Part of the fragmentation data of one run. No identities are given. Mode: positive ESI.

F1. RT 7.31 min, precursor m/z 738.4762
strong (>30%): 738.475
medium (5-30%): 736.497 735.998
weak (<5%): 735.521 735.473 728.481 727.989 727.484 424.804 424.298 377.216 309.189 283.264 265.163 243.151 221.136 199.123 177.111 155.099 133.085 89.059 85.101

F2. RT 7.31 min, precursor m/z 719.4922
strong (>30%): 719.492 716.963 716.461
medium (5-30%): 717.964 717.464
weak (<5%): 463.250 283.264 265.163 243.151 221.137 199.123 177.112 155.097 133.086 89.059

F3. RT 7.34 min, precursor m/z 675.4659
strong (>30%): 675.466 672.937 672.435
medium (5-30%): 673.939 673.437 177.111 133.086 89.059
weak (<5%): 419.225 357.336 265.165 243.151 221.137 199.125 155.098 138.034 124.080 117.089 102.067 87.043 80.054

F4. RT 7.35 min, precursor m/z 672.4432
strong (>30%): 672.435
medium (5-30%): 670.459 669.956 177.112
weak (<5%): 669.427 662.450 661.940 661.442 353.221 283.265 265.162 243.151 232.131 221.138 199.125 166.088 155.097 133.085 117.091 102.067 89.060 83.084

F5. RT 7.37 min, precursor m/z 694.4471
strong (>30%): 694.449
medium (5-30%): 692.475 691.973
weak (<5%): 691.498 691.442 683.967 683.460 668.395 667.908 661.443 388.280 322.238 276.156 269.284 232.130 221.135 199.124 188.103 177.110 144.078 133.086 89.061

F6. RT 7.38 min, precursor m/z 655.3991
strong (>30%): 655.400 651.926
medium (5-30%): 652.430 651.425 619.351 249.040 204.070 182.058 160.045 147.037 138.032
weak (<5%): 652.927 620.358 601.258 381.126 293.067 283.262 226.082 205.015 183.055 133.084 89.059

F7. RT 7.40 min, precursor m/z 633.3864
strong (>30%): 633.386 631.438 629.914
medium (5-30%): 630.416 629.415 249.043 205.012 204.073 182.058 160.045 147.037 138.031
weak (<5%): 630.915 628.911 293.068 226.085 177.115 161.045 160.988 133.086 89.060 85.102

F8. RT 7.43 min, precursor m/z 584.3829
strong (>30%): 584.382
weak (<5%): 582.405 581.904 581.374 574.401 573.893 573.391 461.763 461.266 265.162 254.141 232.129 221.137 210.116 199.123 188.103 177.112 166.090 155.097 144.078 133.085 89.060

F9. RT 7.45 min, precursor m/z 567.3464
strong (>30%): 567.346
medium (5-30%): 564.370 563.873 249.040 205.013 204.071 182.058 160.044 147.036 138.031
weak (<5%): 557.222 469.176 455.722 455.216 293.066 292.123 248.099 226.087 183.059 160.988 139.030 89.060

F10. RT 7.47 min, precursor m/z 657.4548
strong (>30%): 657.455
weak (<5%): 655.909 375.196 311.280 310.279 309.279

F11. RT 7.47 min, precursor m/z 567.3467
strong (>30%): 567.346
medium (5-30%): 564.471 564.375 563.873 249.042 205.014 204.073 182.057 160.045 147.037 138.031 89.060
weak (<5%): 557.226 548.340 513.200 455.236 425.139 309.281 293.069 235.089 179.002 85.102

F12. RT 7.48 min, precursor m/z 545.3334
strong (>30%): 545.333
medium (5-30%): 543.386 542.359 541.857 309.278 249.039 226.081 205.016 182.059 160.044 147.037 138.032 89.059
weak (<5%): 433.209 381.125 337.096 293.068 205.073 204.070 204.007 179.000 160.991

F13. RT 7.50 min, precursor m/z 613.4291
strong (>30%): 613.429
weak (<5%): 611.883 611.381 597.244 595.484 434.306 425.296 417.224 404.199 332.224 331.169 317.215 310.262 271.175 205.017

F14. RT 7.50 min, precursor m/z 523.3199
strong (>30%): 523.321
medium (5-30%): 521.350 469.174 411.193 381.118 337.094 309.278 293.064 270.110 249.040 248.094 226.085 205.014 204.073 203.075 182.058 160.987 160.045 147.038 138.032 89.060
weak (<5%): 425.141

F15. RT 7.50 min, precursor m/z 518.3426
strong (>30%): 518.343
weak (<5%): 516.367 515.854 515.337 508.354 507.853 507.349 395.224 333.187 309.278 254.143 232.128 210.113 188.104 177.112 166.089 155.099 144.075 133.085 89.059

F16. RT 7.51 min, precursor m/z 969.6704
strong (>30%): 969.671
weak (<5%): 966.717 965.721 89.060

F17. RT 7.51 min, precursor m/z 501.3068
strong (>30%): 501.307 309.278
medium (5-30%): 499.360 498.342 483.365 389.184 313.273 310.281 249.041 245.138 226.085 205.015 204.073 182.058 160.046 147.035 138.032 89.058
weak (<5%): 337.094 248.095 178.997 161.044

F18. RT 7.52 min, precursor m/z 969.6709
strong (>30%): 969.670
weak (<5%): 966.721 965.712

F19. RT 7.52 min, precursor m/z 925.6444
strong (>30%): 925.644
weak (<5%): 922.697 922.007 921.693

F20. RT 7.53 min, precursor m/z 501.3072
strong (>30%): 501.307 309.279
medium (5-30%): 499.385 499.363 498.335 483.370 425.147 389.180 313.274 310.281 245.136 227.125 226.088 205.018 204.072 182.058 171.098 160.045 147.038 138.033 133.083 89.059

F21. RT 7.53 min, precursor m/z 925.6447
strong (>30%): 925.645
weak (<5%): 923.019 922.695 922.010 921.689

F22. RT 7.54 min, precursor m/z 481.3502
strong (>30%): 481.350
medium (5-30%): 479.797 479.293 160.045
weak (<5%): 478.793 478.295 425.143 381.122 367.671 367.171 257.102 249.042 235.087 226.082 225.163 205.014 204.072 182.058 178.999 147.036 138.032 89.059

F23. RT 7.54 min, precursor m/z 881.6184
strong (>30%): 881.618
weak (<5%): 879.671 878.669 877.657

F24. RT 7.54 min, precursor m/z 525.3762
strong (>30%): 525.376
medium (5-30%): 523.359
weak (<5%): 523.844 522.348 502.233 466.653 267.113 257.269 226.090 221.174 219.099 211.092 209.141 208.179 182.056 179.016 177.111 159.083 133.087 130.102 123.114 114.057

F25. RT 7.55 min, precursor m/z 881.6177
strong (>30%): 881.618
weak (<5%): 878.672 877.669

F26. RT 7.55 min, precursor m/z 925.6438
strong (>30%): 925.645
weak (<5%): 923.017 922.700 922.013 921.696 133.084

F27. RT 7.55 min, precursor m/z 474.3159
strong (>30%): 474.316
weak (<5%): 472.777 471.828 471.354 471.308 463.910 463.832 463.334 351.702 351.201 310.285 309.276 288.112 254.137 217.143 178.123 166.090 144.076 133.087 124.076 97.077 89.059

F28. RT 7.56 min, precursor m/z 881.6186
strong (>30%): 881.618
weak (<5%): 878.668 877.665

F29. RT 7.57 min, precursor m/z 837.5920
strong (>30%): 837.592
weak (<5%): 834.640 833.639 555.290

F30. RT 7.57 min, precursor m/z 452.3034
strong (>30%): 452.303
weak (<5%): 450.307 449.792 449.293 435.325 410.209 392.191 374.196 372.205 356.888 329.180 269.110 199.126 188.099 152.060 145.095 144.078 133.093 131.069 117.088 99.116 89.058

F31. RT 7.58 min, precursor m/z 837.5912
strong (>30%): 837.591
weak (<5%): 834.640 833.635 184.071

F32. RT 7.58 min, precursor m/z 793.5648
strong (>30%): 793.565
weak (<5%): 791.552 791.466 790.617 789.654 789.609 184.072

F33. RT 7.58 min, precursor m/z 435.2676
strong (>30%): 435.267 282.278
medium (5-30%): 425.801 425.302 425.142 337.092 323.143 283.281 264.268 256.003 249.046 237.991 226.081 205.017 204.071 197.166 184.075 182.059 180.136 147.039 138.031
weak (<5%): 179.002

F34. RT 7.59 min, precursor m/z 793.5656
strong (>30%): 793.565
weak (<5%): 790.613 789.612

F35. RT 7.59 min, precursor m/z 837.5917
strong (>30%): 837.591
weak (<5%): 835.566 834.642 833.642 184.071

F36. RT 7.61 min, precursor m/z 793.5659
strong (>30%): 793.566
weak (<5%): 790.615 789.611 434.307 184.075

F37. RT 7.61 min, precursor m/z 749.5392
strong (>30%): 749.539
weak (<5%): 747.443 746.590 745.583

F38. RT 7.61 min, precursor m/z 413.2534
strong (>30%): 413.254
medium (5-30%): 411.335 301.129 293.071 205.015 204.075 160.049 147.035 131.080
weak (<5%): 381.127 264.280 257.103 249.039 248.096 235.088 226.083 184.068 179.002 160.986 151.089 138.032 81.070

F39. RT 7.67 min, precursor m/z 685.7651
strong (>30%): 685.762
medium (5-30%): 684.111 683.775
weak (<5%): 683.519 683.491 683.423 678.435 678.102 650.393 649.399 377.213 254.143 249.037 221.132 205.015 182.060 177.111 166.089 147.038 133.084 117.090 89.058

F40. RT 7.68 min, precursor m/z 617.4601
strong (>30%): 617.461
weak (<5%): 558.016 540.007 477.987 455.987 393.970 351.959 331.950 287.946 245.938

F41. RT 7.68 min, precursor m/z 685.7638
strong (>30%): 685.764
medium (5-30%): 684.109 683.776 649.399
weak (<5%): 683.529 682.789 678.424 678.098 667.058 666.724 650.405 421.240 377.210 323.844 232.128 204.071 177.113 166.088 147.037 144.077 133.085 89.060

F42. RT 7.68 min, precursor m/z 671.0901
strong (>30%): 671.086
medium (5-30%): 669.433 669.099
weak (<5%): 667.795 664.086 663.764 663.429 613.337 579.333 336.255 333.185 298.166 254.140 243.149 210.110 205.015 177.112 166.088 144.076 133.084 117.089 89.060

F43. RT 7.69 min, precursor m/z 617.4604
strong (>30%): 617.461
weak (<5%): 540.003 477.989

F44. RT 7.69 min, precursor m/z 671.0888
strong (>30%): 671.087
medium (5-30%): 669.436 669.105
weak (<5%): 664.082 663.760 358.271 336.254 309.170 279.819 265.143 254.144 232.129 221.137 210.114 205.019 188.101 184.074 177.111 166.088 144.073 133.084 89.057

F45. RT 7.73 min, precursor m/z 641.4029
strong (>30%): 641.403
medium (5-30%): 639.750 133.084
weak (<5%): 639.396 639.349 638.767 634.408 634.073 605.370 549.989 377.212 358.272 336.259 279.821 232.129 210.118 205.015 188.102 177.111 166.089 144.077 89.059

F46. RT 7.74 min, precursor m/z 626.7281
strong (>30%): 626.727
medium (5-30%): 625.075 623.029
weak (<5%): 624.719 624.035 620.071 619.735 619.402 608.022 353.193 265.144 254.140 232.130 221.135 210.114 188.102 177.110 166.090 147.038 144.077 133.086 89.059

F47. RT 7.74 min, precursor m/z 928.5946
strong (>30%): 928.595
medium (5-30%): 926.615 926.114
weak (<5%): 925.640 925.581 924.639 924.139 918.109 917.584 895.578 421.239 377.216 204.075 177.112 166.087 144.076 133.085 89.060

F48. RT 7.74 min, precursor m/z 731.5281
strong (>30%): 731.528
weak (<5%): 729.443

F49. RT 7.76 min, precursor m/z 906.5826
strong (>30%): 906.581
medium (5-30%): 904.604 904.099
weak (<5%): 895.582 874.082 873.579 385.367 377.212 221.136 204.070 188.100 182.057 177.110 166.091 133.084 89.058

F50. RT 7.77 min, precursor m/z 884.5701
strong (>30%): 884.569
medium (5-30%): 882.592 882.092
weak (<5%): 881.613 880.615 874.074 873.577 852.069 851.559 265.164 221.136 177.111 166.092 133.083 89.059 87.043

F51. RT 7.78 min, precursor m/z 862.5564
strong (>30%): 862.556
medium (5-30%): 860.578 860.078
weak (<5%): 852.071 265.167 177.111 133.085 89.059

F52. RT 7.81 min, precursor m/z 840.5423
strong (>30%): 840.542
medium (5-30%): 838.569 838.064 837.582 836.579
weak (<5%): 830.058 829.546 808.041 807.544 188.102 184.073 177.110 133.085 89.059

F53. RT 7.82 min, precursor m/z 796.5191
strong (>30%): 796.516
medium (5-30%): 794.540 794.037 792.553
weak (<5%): 793.558 786.023 785.520 341.342 265.164 243.151 221.138 199.126 184.071 177.111 133.085 117.089 89.059

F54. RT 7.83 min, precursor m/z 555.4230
strong (>30%): 555.423 553.349
medium (5-30%): 553.682
weak (<5%): 396.352 177.113 160.043 133.085 113.070 89.058

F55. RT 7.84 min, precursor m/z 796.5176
strong (>30%): 796.517
medium (5-30%): 794.540 794.038 793.555 792.554
weak (<5%): 786.027 785.523 265.164 221.139 184.073 177.112 133.086 89.059

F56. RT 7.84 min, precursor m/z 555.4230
strong (>30%): 555.424
medium (5-30%): 553.683 553.348
weak (<5%): 553.509 396.362 205.014 204.073 182.057 177.111 160.045 147.035 138.032 133.086 130.092 113.069 89.059

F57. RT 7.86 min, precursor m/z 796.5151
strong (>30%): 796.516
medium (5-30%): 794.543 794.039 793.558 792.553
weak (<5%): 786.533 786.031 785.530 769.456 764.516 764.008 763.511 421.241 188.103 184.073 177.110 166.090 144.077 133.086 117.091 89.060

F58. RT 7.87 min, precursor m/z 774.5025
strong (>30%): 774.503
medium (5-30%): 772.526 772.024
weak (<5%): 771.497 764.514 764.013 763.517 742.501 742.007 741.496 377.217 265.161 221.135 184.072 177.111 166.088 144.077 133.086 89.059

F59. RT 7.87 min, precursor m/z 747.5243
strong (>30%): 747.523
weak (<5%): 745.506 744.505 742.499 741.999 741.500 719.485 463.252 377.211 333.186 312.298 221.136 177.112 166.089 144.076 133.085 89.060

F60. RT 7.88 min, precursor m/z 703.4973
strong (>30%): 703.497
weak (<5%): 697.476 419.226 311.295 177.110 133.085 89.059
